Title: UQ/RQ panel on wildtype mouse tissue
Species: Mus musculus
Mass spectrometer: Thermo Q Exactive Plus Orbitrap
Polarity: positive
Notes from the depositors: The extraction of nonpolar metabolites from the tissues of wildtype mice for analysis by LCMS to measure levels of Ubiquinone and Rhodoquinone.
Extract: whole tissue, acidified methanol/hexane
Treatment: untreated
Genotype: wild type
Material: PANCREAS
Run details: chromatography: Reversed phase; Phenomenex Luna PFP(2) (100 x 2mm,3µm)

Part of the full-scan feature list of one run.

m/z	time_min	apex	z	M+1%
600.560	4.75	3.4e4	1	58
633.591	4.75	3.1e4	1	43
605.520	4.75	3.0e4	-	-
841.691	4.75	2.5e4	-	-
745.557	4.75	2.4e4	-	-
858.678	4.75	2.4e4	-	-
778.708	4.75	2.1e4	-	-
619.421	4.75	1.8e4	-	-
624.606	4.76	4.3e4	1	47
792.711	4.76	2.2e4	-	-
829.693	4.76	1.9e4	-	-
928.731	4.76	1.8e4	-	-
931.702	4.76	1.7e4	-	-
892.739	4.77	3.9e4	-	-
631.554	4.77	2.2e4	-	-
750.679	4.77	2.1e4	-	-
857.690	4.77	1.9e4	-	-
815.665	4.77	1.9e4	-	-
871.722	4.77	1.8e4	-	-
878.773	4.77	1.7e4	-	-
692.650	4.78	2.1e4	1	60
850.752	4.78	2.1e4	1	49
939.753	4.78	2.0e4	-	-
780.545	4.79	2.9e4	-	-
728.562	4.79	2.9e4	-	-
730.567	4.79	2.6e4	-	-
898.752	4.79	2.5e4	-	-
689.525	4.79	2.2e4	-	-
836.733	4.79	2.0e4	-	-
923.775	4.79	1.9e4	-	-
927.743	4.79	1.9e4	-	-
643.518	4.79	1.9e4	-	-
926.738	4.79	1.8e4	-	-
659.506	4.79	1.7e4	-	-
608.502	4.79	1.7e4	1	48
780.692	4.79	1.6e4	-	-
774.682	4.79	1.6e4	-	-
736.679	4.79	1.6e4	-	-
677.466	4.79	1.6e4	-	-
666.639	4.80	3.6e4	1	44
867.716	4.80	2.6e4	-	-
685.581	4.80	2.3e4	-	-
884.708	4.80	2.1e4	-	-
855.702	4.80	2.0e4	-	-
820.725	4.80	1.7e4	-	-
767.527	4.80	1.6e4	-	-
856.687	4.80	1.6e4	-	-
703.537	4.81	3.8e4	-	-
774.437	4.81	3.6e4	-	-
749.538	4.81	3.4e4	-	-
632.631	4.81	2.5e4	-	-
806.714	4.81	2.1e4	1	58
828.679	4.81	1.7e4	-	-
827.693	4.81	1.6e4	-	-
654.627	4.82	2.0e4	-	-
729.552	4.82	1.7e4	-	-
614.577	4.83	3.7e4	-	-
702.539	4.83	3.3e4	-	-
899.727	4.83	1.9e4	-	-
771.557	4.83	1.8e4	-	-
849.747	4.83	1.7e4	-	-
832.590	4.83	1.7e4	-	-
651.543	4.83	1.7e4	-	-
604.615	4.84	2.7e4	-	-
842.680	4.84	2.6e4	-	-
679.475	4.84	2.1e4	-	-
688.510	4.84	1.9e4	-	-
619.531	4.84	1.9e4	-	-
892.688	4.84	1.9e4	-	-
697.505	4.84	1.8e4	-	-
724.518	4.84	1.6e4	-	-
628.498	4.85	3.0e4	-	-
730.673	4.86	2.0e4	-	-
768.549	4.87	3.1e4	-	-
703.545	4.87	2.6e4	-	-
753.554	4.87	2.1e4	-	-
765.520	4.87	1.9e4	-	-
796.526	4.88	2.3e4	-	-
734.564	4.88	2.2e4	-	-
786.593	4.88	2.0e4	-	-
804.702	4.88	1.9e4	1	49
964.807	4.88	1.6e4	-	-
717.558	4.89	1.8e4	-	-
862.478	4.91	1.9e4	-	-
967.657	4.91	1.5e4	-	-
607.528	4.92	3.3e4	-	-
820.741	4.92	1.6e4	-	-
686.642	4.93	3.7e4	-	-
665.571	4.93	1.8e4	-	-
913.715	4.94	2.4e4	-	-
718.658	4.95	2.5e4	1	55
617.600	4.96	4.5e4	1	33
615.586	4.96	2.9e4	-	-
680.589	4.96	2.4e4	1	40
709.383	4.96	2.1e4	-	-
701.509	4.96	2.0e4	-	-
658.512	4.97	2.1e4	-	-
762.589	4.97	2.0e4	-	-
899.735	4.97	1.9e4	-	-
816.647	4.97	1.7e4	-	-
